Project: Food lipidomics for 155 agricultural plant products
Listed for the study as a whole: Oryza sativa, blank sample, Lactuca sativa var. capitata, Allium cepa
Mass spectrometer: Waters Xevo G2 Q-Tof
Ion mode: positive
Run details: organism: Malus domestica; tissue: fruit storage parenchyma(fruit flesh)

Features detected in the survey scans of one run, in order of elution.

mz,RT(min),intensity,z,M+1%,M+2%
129.103,5.09,2.8e2,-,-,-
795.559,5.09,2.8e2,-,-,-
690.500,5.11,2.9e2,-,-,-
636.532,5.13,6.7e2,-,-,-
711.469,5.13,2.5e2,-,-,-
826.639,5.13,7.5e2,1,53,-
799.669,5.13,6.2e2,-,-,-
741.603,5.13,5.5e2,-,-,-
836.606,5.13,4.0e2,-,-,-
757.625,5.13,3.8e2,-,-,-
756.567,5.13,2.8e2,-,-,-
610.623,5.14,6.6e2,1,23,-
651.559,5.14,2.8e2,-,-,-
828.676,5.14,2.3e2,-,-,-
688.485,5.17,5.0e2,-,-,-
826.665,5.17,3.7e2,1,66,-
155.119,5.17,2.7e2,-,-,-
139.127,5.17,2.7e2,-,-,-
872.706,5.18,4.9e2,-,-,-
114.093,5.18,3.7e2,-,-,-
741.583,5.18,3.1e2,-,-,-
761.585,5.19,4.0e2,-,-,-
190.962,5.19,4.0e2,-,-,-
813.666,5.19,3.8e2,-,-,-
710.459,5.19,3.7e2,-,-,-
770.638,5.19,3.4e2,-,-,-
873.671,5.19,2.0e2,-,-,-
765.593,5.20,7.1e2,1,69,-
834.639,5.20,6.8e2,-,-,-
823.681,5.20,3.3e2,-,-,-
199.175,5.20,2.3e2,-,-,-
885.550,5.20,4.4e2,-,-,-
818.626,5.20,3.2e2,-,-,-
469.366,5.21,4.3e2,-,-,-
125.111,5.21,3.4e2,-,-,-
677.591,5.21,2.4e2,-,-,-
209.084,5.21,2.2e2,-,-,-
147.928,5.22,6.0e2,-,-,-
782.654,5.22,3.6e2,-,-,-
823.652,5.22,3.1e2,-,-,-
151.122,5.22,3.1e2,-,-,-
870.673,5.24,2.2e2,-,-,-
952.603,5.25,4.3e2,-,-,-
690.511,5.25,3.0e2,-,-,-
902.744,5.27,6.1e2,-,-,-
199.168,5.27,3.1e2,-,-,-
949.753,5.27,2.4e2,-,-,-
798.598,5.28,6.4e2,-,-,-
190.959,5.28,6.1e2,-,-,-
789.622,5.28,5.0e2,-,-,-
950.596,5.28,5.0e2,-,-,-
931.759,5.28,4.4e2,-,-,-
279.158,5.28,3.8e2,-,-,-
890.744,5.28,3.1e2,-,-,-
301.211,5.28,2.2e2,-,-,-
882.649,5.30,6.3e2,1,52,-
714.496,5.30,3.4e2,-,-,-
949.775,5.30,3.3e2,-,-,-
977.799,5.30,3.1e2,-,-,-
780.554,5.30,2.8e2,-,-,-
905.770,5.30,2.6e2,-,-,-
875.754,5.30,2.6e2,-,-,-
1020.724,5.30,7.2e2,-,-,-
890.756,5.30,3.4e2,1,36,-
427.369,5.31,3.1e2,-,-,-
850.720,5.31,2.0e2,-,-,-
167.034,5.32,5.7e2,-,-,-
450.354,5.32,3.3e2,-,-,-
624.555,5.33,6.2e2,1,54,-
392.288,5.33,5.8e2,-,-,-
170.154,5.33,2.4e2,-,-,-
1020.751,5.34,6.4e2,-,-,-
169.137,5.34,6.0e2,-,-,-
756.551,5.34,2.2e2,-,-,-
125.106,5.34,3.0e2,-,-,-
798.584,5.34,2.2e2,-,-,-
155.118,5.35,3.0e2,-,-,-
842.650,5.35,4.5e2,-,-,-
1039.675,5.35,3.0e2,-,-,-
142.122,5.35,2.4e2,-,-,-
813.618,5.35,2.2e2,-,-,-
693.445,5.35,2.0e2,-,-,-
788.610,5.36,6.9e2,1,23,-
656.630,5.36,3.7e2,-,-,-
689.500,5.36,2.0e2,-,-,-
1025.729,5.36,2.1e2,-,-,-
129.105,5.37,3.7e2,-,-,-
285.223,5.37,2.4e2,-,-,-
552.434,5.37,4.9e2,-,-,-
188.949,5.37,3.3e2,-,-,-
185.120,5.37,2.2e2,-,-,-
714.506,5.38,4.7e2,1,43,-
313.273,5.38,3.8e2,-,-,-
118.088,5.38,2.6e2,-,-,-
664.613,5.38,2.8e2,-,-,-
158.153,5.39,2.0e2,-,-,-
710.467,5.39,4.7e2,-,-,-
139.125,5.39,4.3e2,-,-,-
613.562,5.39,3.6e2,-,-,-
114.094,5.39,3.1e2,-,-,-
155.113,5.39,2.5e2,-,-,-
125.109,5.40,3.2e2,-,-,-
170.132,5.40,7.6e2,-,-,-
697.484,5.40,2.9e2,-,-,-
638.612,5.41,6.0e2,-,-,-
183.154,5.41,2.9e2,-,-,-
553.435,5.41,6.0e2,-,-,-
111.093,5.41,3.7e2,-,-,-
209.081,5.42,3.9e2,-,-,-
830.629,5.42,3.9e2,-,-,-
850.670,5.42,3.7e2,-,-,-
817.650,5.42,3.2e2,-,-,-
169.133,5.42,7.0e2,-,-,-
149.021,5.42,5.7e2,-,-,-
830.687,5.42,3.4e2,-,-,-
654.596,5.42,2.4e2,-,-,-
612.552,5.42,6.2e2,-,-,-
669.630,5.42,5.2e2,-,-,-
392.286,5.42,4.6e2,-,-,-
809.667,5.42,4.0e2,-,-,-
151.121,5.42,3.3e2,-,-,-
787.604,5.43,6.2e2,-,-,-
158.154,5.43,2.5e2,-,-,-
427.372,5.44,7.2e2,-,-,-
816.637,5.44,6.6e2,-,-,-
688.493,5.44,5.0e2,-,-,-
207.161,5.44,4.4e2,-,-,-
612.559,5.44,4.7e2,-,-,-
285.223,5.44,2.8e2,-,-,-
715.510,5.44,2.6e2,-,-,-
427.380,5.45,5.4e2,-,-,-
868.684,5.45,4.9e2,-,-,-
809.648,5.45,4.1e2,-,-,-
716.514,5.45,3.0e2,-,-,-
712.489,5.45,2.4e2,-,-,-
787.586,5.45,4.2e2,-,-,-
566.545,5.45,3.9e2,-,-,-
128.103,5.45,3.8e2,-,-,-
868.700,5.45,3.5e2,-,-,-
237.190,5.45,3.3e2,-,-,-
155.118,5.45,2.6e2,-,-,-
784.598,5.45,5.5e2,-,-,-
639.597,5.45,5.3e2,-,-,-
842.645,5.45,4.6e2,-,-,-
137.109,5.45,3.5e2,-,-,-
167.035,5.45,3.0e2,-,-,-
846.707,5.46,6.1e2,-,-,-
170.128,5.47,7.4e2,-,-,-
828.708,5.47,3.6e2,-,-,-
816.625,5.47,6.3e2,-,-,-
139.120,5.47,5.1e2,-,-,-
796.642,5.47,2.5e2,-,-,-
171.153,5.48,5.3e2,-,-,-
816.658,5.48,4.0e2,-,-,-
917.768,5.48,2.9e2,-,-,-
142.127,5.48,2.9e2,-,-,-
690.515,5.48,2.3e2,-,-,-
786.605,5.49,7.3e2,1,63,26
760.581,5.49,5.3e2,1,28,-
129.100,5.49,4.4e2,-,-,-
780.564,5.49,3.5e2,-,-,-
151.124,5.49,3.4e2,-,-,-
768.641,5.49,3.4e2,-,-,-
553.442,5.49,2.2e2,-,-,-
209.081,5.49,2.1e2,-,-,-
710.579,5.49,6.2e2,-,-,-
714.498,5.49,3.4e2,-,-,-
772.582,5.49,2.3e2,-,-,-
767.624,5.49,6.6e2,-,-,-
830.653,5.49,6.2e2,-,-,-
206.156,5.49,2.5e2,-,-,-
338.341,5.49,2.5e2,-,-,-
697.659,5.50,3.6e2,-,-,-
125.109,5.50,3.3e2,-,-,-
1068.779,5.50,3.0e2,-,-,-
827.648,5.50,2.0e2,-,-,-
787.619,5.50,3.8e2,-,-,-
171.141,5.50,3.2e2,-,-,-
896.669,5.50,2.9e2,-,-,-
279.160,5.50,2.8e2,-,-,-
169.133,5.51,6.7e2,-,-,-
170.138,5.51,4.4e2,-,-,-
427.370,5.51,3.3e2,-,-,-
882.706,5.51,2.7e2,-,-,-
199.176,5.51,2.6e2,-,-,-
688.498,5.51,5.2e2,-,-,-
710.479,5.52,4.4e2,-,-,-
714.510,5.52,4.1e2,-,-,-
864.716,5.52,3.3e2,-,-,-
780.548,5.52,2.6e2,-,-,-
1049.723,5.52,2.2e2,1,90,-
823.608,5.53,5.6e2,-,-,-
803.652,5.53,2.9e2,-,-,-
1600.220,5.55,7.0e2,-,-,-
171.149,5.55,6.2e2,-,-,-
1033.772,5.55,5.1e2,-,-,-
844.581,5.55,3.7e2,-,-,-
114.089,5.55,3.5e2,-,-,-
906.523,5.55,2.4e2,-,-,-
908.506,5.55,2.4e2,-,-,-
1032.753,5.56,7.2e2,-,-,-
680.620,5.56,6.9e2,-,-,-
190.954,5.56,7.0e2,-,-,-
151.124,5.56,5.5e2,-,-,-
680.606,5.56,4.8e2,-,-,-
690.493,5.57,2.8e2,-,-,-
817.648,5.58,3.5e2,-,-,-
784.584,5.59,4.3e2,-,-,-
679.602,5.59,2.5e2,-,-,-
640.576,5.59,2.3e2,-,-,-
125.101,5.59,2.2e2,-,-,-
690.518,5.59,7.0e2,-,-,-
451.350,5.60,3.0e2,-,-,-
171.135,5.60,2.9e2,-,-,-
648.633,5.60,2.8e2,-,-,-
128.107,5.60,4.9e2,-,-,-
760.581,5.60,3.5e2,-,-,-
199.171,5.61,4.4e2,-,-,-
816.654,5.61,6.6e2,-,-,-
652.665,5.61,3.9e2,-,-,-
714.505,5.62,4.3e2,-,-,-
717.521,5.62,3.0e2,-,-,-
824.619,5.62,2.4e2,-,-,-
251.191,5.62,2.3e2,-,-,-
651.639,5.62,3.8e2,-,-,-
864.651,5.62,2.6e2,1,76,-
640.629,5.63,6.8e2,-,-,-
651.649,5.63,3.0e2,-,-,-
788.602,5.63,2.1e2,-,-,-
897.750,5.63,2.0e2,-,-,-
845.689,5.64,3.1e2,-,-,-
142.124,5.64,2.3e2,-,-,-
338.340,5.65,4.7e2,-,-,-
841.659,5.66,3.5e2,-,-,-
139.119,5.66,3.1e2,-,-,-
137.111,5.66,2.2e2,-,-,-
859.644,5.67,7.2e2,-,-,-
392.295,5.67,3.8e2,-,-,-
451.362,5.67,2.4e2,-,-,-
125.113,5.67,2.2e2,-,-,-
690.507,5.68,4.2e2,-,-,-
207.157,5.68,3.1e2,-,-,-
756.550,5.68,2.7e2,-,-,-
552.441,5.68,2.6e2,-,-,-
171.140,5.68,2.1e2,-,-,-
149.021,5.69,5.7e2,-,-,-
652.607,5.69,5.4e2,-,-,-
754.621,5.69,4.4e2,-,-,-
688.500,5.69,3.3e2,-,-,-
704.599,5.69,2.8e2,1,57,-
865.638,5.69,2.6e2,-,-,-
714.515,5.70,4.5e2,-,-,-
753.618,5.70,3.2e2,-,-,-
450.356,5.70,2.2e2,-,-,-
726.639,5.71,3.7e2,-,-,-
754.636,5.71,3.5e2,-,-,-
167.035,5.71,3.2e2,-,-,-
714.527,5.71,3.2e2,-,-,-
1044.772,5.71,3.5e2,-,-,-
725.606,5.72,4.9e2,1,67,43
784.671,5.72,3.3e2,-,-,-
142.122,5.72,2.4e2,-,-,-
409.341,5.72,2.1e2,-,-,-
840.643,5.73,4.0e2,-,-,-
155.115,5.73,3.3e2,-,-,-
139.125,5.73,3.1e2,-,-,-
470.379,5.73,2.9e2,-,-,-
759.577,5.74,5.0e2,-,-,-
783.579,5.74,3.7e2,-,-,-
787.609,5.74,2.9e2,-,-,-
170.154,5.74,2.0e2,-,-,-
901.728,5.75,2.1e2,-,-,-
188.957,5.76,5.9e2,-,-,-
710.667,5.76,5.0e2,-,-,-
392.285,5.76,4.6e2,-,-,-
279.160,5.76,3.6e2,-,-,-
170.128,5.77,6.6e2,-,-,-
190.955,5.77,4.0e2,-,-,-
219.176,5.77,2.6e2,-,-,-
1054.740,5.78,3.8e2,-,-,-
887.573,5.79,3.9e2,-,-,-
711.485,5.80,2.1e2,-,-,-
392.291,5.81,3.3e2,-,-,-
715.518,5.81,3.0e2,-,-,-
183.147,5.83,5.8e2,-,-,-
710.486,5.83,2.3e2,-,-,-
237.113,5.84,2.4e2,-,-,-
190.962,5.85,6.2e2,-,-,-
207.163,5.85,2.8e2,-,-,-
786.599,5.85,5.9e2,-,-,-
188.963,5.85,5.3e2,-,-,-
427.384,5.85,3.2e2,-,-,-
198.158,5.85,3.0e2,-,-,-
759.562,5.86,6.7e2,-,-,-
685.651,5.86,4.0e2,-,-,-
870.665,5.86,6.1e2,-,-,-
654.651,5.86,4.4e2,-,-,-
830.685,5.86,3.2e2,-,-,-
114.094,5.86,2.9e2,-,-,-
114.091,5.87,3.9e2,-,-,-
816.652,5.87,3.5e2,-,-,-
251.181,5.87,2.8e2,-,-,-
689.496,5.87,2.7e2,-,-,-
199.170,5.87,2.5e2,-,-,-
672.463,5.87,2.4e2,-,-,-
151.123,5.87,5.1e2,-,-,-
761.205,5.89,3.8e2,-,-,-
129.107,5.89,3.8e2,-,-,-
157.136,5.89,2.6e2,-,-,-
155.116,5.89,2.6e2,-,-,-
760.218,5.89,6.6e2,-,-,-
190.949,5.89,5.0e2,-,-,-
207.157,5.89,2.5e2,-,-,-
171.150,5.89,6.7e2,-,-,-
188.958,5.89,6.2e2,-,-,-
815.650,5.89,4.1e2,-,-,-
871.650,5.89,3.8e2,-,-,-
786.609,5.89,3.8e2,-,-,-
685.658,5.90,4.0e2,-,-,-
864.654,5.90,2.9e2,-,-,-
828.661,5.90,3.7e2,-,-,-
761.235,5.90,3.0e2,-,-,-
758.231,5.91,6.8e2,-,-,-
392.284,5.91,4.9e2,-,-,-
690.520,5.91,4.6e2,-,-,-
710.451,5.91,3.1e2,-,-,-
714.512,5.91,4.9e2,-,-,-
425.381,5.91,3.3e2,-,-,-
147.934,5.92,6.1e2,-,-,-
782.578,5.92,5.8e2,-,-,-
761.220,5.92,2.1e2,-,-,-
845.673,5.92,5.0e2,-,-,-
667.660,5.92,5.0e2,-,-,-
868.675,5.92,4.0e2,-,-,-
885.756,5.92,2.4e2,-,-,-
190.958,5.93,6.3e2,-,-,-
427.376,5.93,4.2e2,-,-,-
199.167,5.93,2.8e2,-,-,-
928.767,5.93,2.3e2,-,-,-
899.740,5.93,5.3e2,-,-,-
450.353,5.93,4.5e2,-,-,-
854.706,5.93,3.3e2,-,-,-
128.104,5.94,5.4e2,-,-,-
871.722,5.94,4.7e2,-,-,-
392.298,5.94,2.2e2,-,-,-
814.610,5.95,5.9e2,-,-,-
425.293,5.95,4.2e2,-,-,-
930.741,5.95,2.1e2,-,-,-
207.164,5.95,2.1e2,-,-,-
810.601,5.95,2.1e2,-,-,-
870.706,5.96,6.7e2,-,-,-
1051.742,5.96,6.4e2,-,-,-
338.344,5.96,4.9e2,-,-,-
886.734,5.96,3.6e2,-,-,-
696.637,5.96,3.4e2,-,-,-
689.486,5.96,2.0e2,-,-,-
712.492,5.97,2.1e2,-,-,-
877.625,5.98,7.6e2,-,-,-
926.752,5.98,4.6e2,-,-,-
167.036,5.98,4.5e2,-,-,-
183.148,5.98,4.4e2,-,-,-
927.742,5.98,3.4e2,-,-,-
125.103,5.98,3.3e2,-,-,-
928.745,5.98,3.3e2,-,-,-
163.134,5.98,2.5e2,-,-,-
945.581,5.98,2.1e2,-,-,-
786.615,5.99,3.1e2,-,-,-
1060.794,6.00,5.1e2,-,-,-
871.709,6.00,4.7e2,-,-,-
947.567,6.00,3.6e2,-,-,-
845.691,6.00,3.0e2,-,-,-
1072.804,6.01,7.3e2,-,-,-
1065.721,6.01,3.6e2,-,-,-
856.581,6.01,3.5e2,-,-,-
869.684,6.02,3.2e2,-,-,-
1049.806,6.02,2.2e2,-,-,-
190.956,6.02,6.2e2,-,-,-
171.149,6.02,6.1e2,-,-,-
1073.825,6.02,5.0e2,-,-,-
207.159,6.02,3.8e2,-,-,-
279.162,6.02,3.6e2,-,-,-
831.672,6.02,3.3e2,-,-,-
787.597,6.02,2.7e2,-,-,-
912.737,6.02,2.7e2,-,-,-
760.587,6.02,2.5e2,-,-,-
885.736,6.02,2.3e2,-,-,-
1074.806,6.02,2.2e2,-,-,-
898.759,6.03,6.9e2,-,-,-
1061.819,6.03,3.9e2,-,-,-
137.111,6.03,2.9e2,-,-,-
699.251,6.03,7.2e2,-,-,-
1065.747,6.03,5.5e2,1,95,-
824.663,6.03,4.1e2,-,-,-
301.214,6.03,4.0e2,-,-,-
782.568,6.04,7.0e2,-,-,-
125.108,6.04,4.3e2,-,-,-
786.599,6.04,4.2e2,-,-,-
128.109,6.04,3.7e2,-,-,-
712.488,6.04,2.8e2,-,-,-
700.253,6.04,6.4e2,1,49,-
